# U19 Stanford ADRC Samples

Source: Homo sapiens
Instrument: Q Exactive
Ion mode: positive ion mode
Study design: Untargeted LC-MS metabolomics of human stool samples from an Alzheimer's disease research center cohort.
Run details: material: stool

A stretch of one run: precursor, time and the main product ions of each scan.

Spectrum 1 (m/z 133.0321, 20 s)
87.0998 = 10 | 86.0965 = 100 | 69.0702 = 10

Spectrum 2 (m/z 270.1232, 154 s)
270.1237 = 100 | 237.1125 = 5 | 235.1329 = 8 | 193.1225 = 6 | 191.0852 = 10 | 187.0967 = 6 | 180.1022 = 7 | 175.1120 = 8 | 174.0586 = 11 | 169.0861 = 7 | 153.0911 = 6 | 144.0811 = 9 | 141.0913 = 7 | 136.0761 = 8 | 135.0806 = 7 | 123.0806 = 11 | 109.0650 = 12 | 107.0857 = 5 | 99.0805 = 6 | 99.0441 = 8 | 95.0856 = 5 | 81.0701 = 6

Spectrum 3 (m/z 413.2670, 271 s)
413.2663 = 100 | 372.8007 = 5 | 361.2374 = 6 | 211.1335 = 5 | 209.1176 = 12 | 194.1196 = 5 | 191.1072 = 5 | 173.1327 = 6 | 147.1171 = 6 | 135.1171 = 5 | 121.1015 = 8 | 119.0857 = 11 | 109.1014 = 5 | 99.0441 = 5 | 97.0649 = 5 | 95.0853 = 5 | 93.0700 = 6 | 91.8905 = 7 | 83.0855 = 5 | 83.0493 = 6 | 81.0698 = 6 | 69.0702 = 7

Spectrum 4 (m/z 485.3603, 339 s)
485.3604 = 100 | 467.9221 = 4 | 444.2215 = 4 | 411.9647 = 4 | 372.3123 = 4 | 332.0623 = 3 | 313.2745 = 4 | 174.1366 = 4 | 163.0753 = 5 | 131.0862 = 3 | 109.1013 = 5 | 95.0856 = 4 | 91.8916 = 9 | 90.9768 = 3 | 90.0552 = 5 | 82.0170 = 3 | 81.0703 = 5 | 57.0704 = 4 | 53.9285 = 5 | 52.9340 = 3
